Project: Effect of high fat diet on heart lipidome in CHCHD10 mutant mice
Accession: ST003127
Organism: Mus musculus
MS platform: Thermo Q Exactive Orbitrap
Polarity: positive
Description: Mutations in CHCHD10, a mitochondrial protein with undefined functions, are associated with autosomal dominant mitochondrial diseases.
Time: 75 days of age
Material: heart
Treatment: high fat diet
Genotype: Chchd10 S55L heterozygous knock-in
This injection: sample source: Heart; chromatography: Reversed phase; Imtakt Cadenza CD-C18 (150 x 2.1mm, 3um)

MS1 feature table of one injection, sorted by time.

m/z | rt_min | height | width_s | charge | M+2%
844.7372 | 24.83 | 2.5e6 | 12 | 1 | -
971.8809 | 24.85 | 2.1e6 | 14 | - | -
531.4081 | 24.85 | 1.9e6 | 159 | - | -
887.8022 | 24.87 | 3.7e6 | 5 | - | -
925.7595 | 24.89 | 5.1e6 | 17 | 1 | 38
899.7440 | 24.89 | 3.1e6 | 16 | - | -
632.5696 | 24.89 | 1.7e6 | 11 | - | -
922.8768 | 24.95 | 4.9e6 | 13 | 1 | -
937.8956 | 24.95 | 3.6e6 | 11 | - | -
985.8932 | 24.95 | 1.3e6 | 6 | - | -
910.8221 | 24.97 | 3.3e6 | 7 | - | -
900.7537 | 24.99 | 1.7e6 | 13 | - | -
936.8008 | 24.99 | 1.4e6 | 7 | - | -
943.8493 | 24.99 | 1.1e6 | 12 | - | -
953.8361 | 25.03 | 1.1e6 | 13 | - | -
876.7113 | 25.03 | 9.8e5 | 17 | - | -
982.8746 | 25.05 | 4.5e6 | 30 | 1 | -
857.7557 | 25.05 | 2.6e6 | 12 | 1 | 29
887.8274 | 25.05 | 2.0e6 | 11 | - | -
1008.8916 | 25.05 | 1.7e6 | 13 | 1 | -
950.8166 | 25.05 | 1.1e6 | 8 | - | -
923.7448 | 25.05 | 1.1e6 | 34 | - | -
922.7845 | 25.05 | 1.0e6 | 13 | - | -
600.5064 | 25.05 | 8.8e5 | 10 | - | -
371.3583 | 25.05 | 6.3e5 | 8 | - | -
923.7981 | 25.07 | 1.5e6 | 10 | - | -
917.7914 | 25.07 | 1.1e6 | 7 | - | -
942.8466 | 25.07 | 9.8e5 | 13 | - | -
765.5769 | 25.07 | 9.3e5 | 11 | - | -
898.7349 | 25.07 | 9.1e5 | 28 | - | -
794.7228 | 25.07 | 8.4e5 | 29 | 1 | -
1156.0251 | 25.07 | 6.5e5 | 8 | - | -
895.7141 | 25.07 | 6.0e5 | 51 | - | -
812.6557 | 25.07 | 5.5e5 | 5 | - | -
671.5732 | 25.07 | 5.3e5 | 6 | - | -
839.7899 | 25.07 | 4.7e5 | 7 | - | -
855.7403 | 25.09 | 3.6e6 | 42 | 1 | -
1129.0082 | 25.09 | 6.1e5 | 8 | - | -
994.7622 | 25.09 | 5.4e5 | 7 | 1 | -
961.8199 | 25.09 | 4.8e5 | 10 | - | -
810.7532 | 25.09 | 4.7e5 | 17 | - | -
676.9991 | 25.09 | 4.5e5 | 5 | - | -
943.8067 | 25.09 | 4.3e5 | 6 | - | -
808.7748 | 25.09 | 3.7e5 | 7 | - | -
872.7240 | 25.09 | 3.1e5 | 6 | - | -
866.8157 | 25.11 | 5.7e6 | 11 | 1 | 16
877.7281 | 25.11 | 1.0e6 | 41 | - | -
967.7382 | 25.11 | 4.4e5 | 11 | - | -
836.6162 | 25.11 | 3.6e5 | 10 | - | -
591.5349 | 25.11 | 3.5e5 | 10 | - | -
897.7793 | 25.13 | 1.7e6 | 12 | - | -
897.7289 | 25.13 | 1.5e6 | 39 | - | -
788.6156 | 25.13 | 9.7e5 | 19 | - | -
768.5537 | 25.13 | 9.0e5 | 18 | - | -
830.7997 | 25.13 | 8.0e5 | 13 | 1 | -
871.8100 | 25.13 | 6.8e5 | 8 | - | -
591.5705 | 25.13 | 6.4e5 | 11 | - | -
991.8879 | 25.13 | 6.1e5 | 10 | - | -
896.7203 | 25.13 | 5.6e5 | 7 | - | -
835.7569 | 25.13 | 5.5e5 | 11 | - | -
861.7733 | 25.13 | 5.4e5 | 24 | - | -
782.5682 | 25.13 | 4.9e5 | 6 | - | -
829.7256 | 25.13 | 4.5e5 | 12 | 1 | -
869.6980 | 25.13 | 4.1e5 | 10 | - | -
589.5554 | 25.15 | 2.4e6 | 8 | 1 | -
663.4541 | 25.15 | 1.7e6 | 156 | - | -
867.7777 | 25.15 | 1.5e6 | 8 | 1 | 33
845.7949 | 25.15 | 1.1e6 | 7 | 1 | -
797.7412 | 25.15 | 6.4e5 | 14 | - | -
1028.9570 | 25.15 | 5.0e5 | 5 | 1 | -
812.6124 | 25.15 | 4.5e5 | 7 | - | -
415.2112 | 25.15 | 3.9e5 | 10 | - | -
992.7486 | 25.15 | 3.7e5 | 48 | - | -
638.5713 | 25.15 | 3.4e5 | 10 | - | -
946.9178 | 25.15 | 2.9e5 | 8 | - | -
563.5396 | 25.17 | 4.8e6 | 8 | 1 | -
819.7797 | 25.17 | 8.8e5 | 7 | 1 | -
893.7944 | 25.17 | 7.5e5 | 7 | 1 | -
1042.9727 | 25.17 | 5.9e5 | 6 | 1 | -
808.5834 | 25.17 | 3.4e5 | 13 | - | -
1016.9569 | 25.19 | 3.1e6 | 8 | 1 | -
810.7900 | 25.19 | 2.4e6 | 7 | 1 | 21
537.5238 | 25.19 | 2.2e6 | 7 | 1 | -
1002.9409 | 25.19 | 1.7e6 | 8 | 1 | 27
963.8349 | 25.19 | 1.5e6 | 10 | 1 | -
841.7616 | 25.19 | 1.3e6 | 8 | 1 | -
532.4115 | 25.19 | 8.9e5 | 138 | - | -
792.5525 | 25.19 | 6.9e5 | 14 | - | -
565.5542 | 25.19 | 6.7e5 | 11 | - | -
631.5652 | 25.19 | 6.6e5 | 10 | 1 | -
964.8686 | 25.21 | 1.3e6 | 8 | 1 | -
633.5811 | 25.21 | 1.2e6 | 8 | 1 | -
953.7921 | 25.21 | 1.1e6 | 8 | 1 | 30
338.3417 | 25.21 | 5.8e5 | 144 | - | -
951.8224 | 25.21 | 5.3e5 | 31 | - | -
818.7225 | 25.21 | 4.6e5 | 42 | - | -
990.9401 | 25.23 | 5.7e6 | 8 | 1 | 29
976.9255 | 25.23 | 3.8e6 | 8 | 1 | 25
927.7757 | 25.23 | 2.4e6 | 8 | 1 | 25
607.5658 | 25.23 | 2.0e6 | 8 | 1 | -
